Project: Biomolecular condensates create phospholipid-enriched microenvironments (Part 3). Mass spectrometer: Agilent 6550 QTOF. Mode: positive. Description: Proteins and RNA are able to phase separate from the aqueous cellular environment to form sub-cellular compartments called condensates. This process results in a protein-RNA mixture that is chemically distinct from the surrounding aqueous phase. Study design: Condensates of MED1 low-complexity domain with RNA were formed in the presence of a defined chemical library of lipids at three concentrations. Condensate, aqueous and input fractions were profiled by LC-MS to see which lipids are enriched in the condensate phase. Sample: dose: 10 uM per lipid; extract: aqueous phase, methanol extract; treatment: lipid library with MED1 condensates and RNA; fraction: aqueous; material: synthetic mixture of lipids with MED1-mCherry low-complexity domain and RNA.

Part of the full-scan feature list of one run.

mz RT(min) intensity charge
322.316 2.66 9.0e3 -
342.304 2.66 8.2e3 -
376.344 2.66 6.7e3 -
383.317 2.66 6.1e3 -
151.097 2.68 4.0e4 -
276.194 2.68 3.3e4 -
254.221 2.68 1.7e4 -
341.196 2.68 1.5e4 -
543.146 2.68 1.4e4 -
327.289 2.68 1.3e4 -
555.293 2.68 1.3e4 -
327.253 2.68 1.2e4 -
585.430 2.68 1.1e4 -
223.168 2.68 9.2e3 -
421.335 2.68 8.9e3 -
922.010 2.68 7.6e3 -
163.075 2.68 7.5e3 -
367.357 2.68 7.1e3 -
370.334 2.68 6.1e3 -
102.127 2.70 5.3e4 -
521.164 2.70 5.2e4 1
502.193 2.70 5.0e4 1
551.504 2.70 3.9e4 1
111.090 2.70 3.1e4 -
185.027 2.70 2.6e4 -
117.091 2.70 2.3e4 -
308.186 2.70 1.9e4 -
115.123 2.70 1.8e4 -
488.177 2.70 1.6e4 -
507.149 2.70 1.4e4 -
284.294 2.70 1.4e4 -
794.635 2.70 1.3e4 -
299.221 2.70 1.1e4 -
530.224 2.70 1.1e4 -
98.984 2.70 1.1e4 -
202.039 2.70 9.4e3 -
363.362 2.70 8.6e3 -
334.151 2.70 7.9e3 -
230.174 2.70 7.9e3 -
343.288 2.70 7.9e3 -
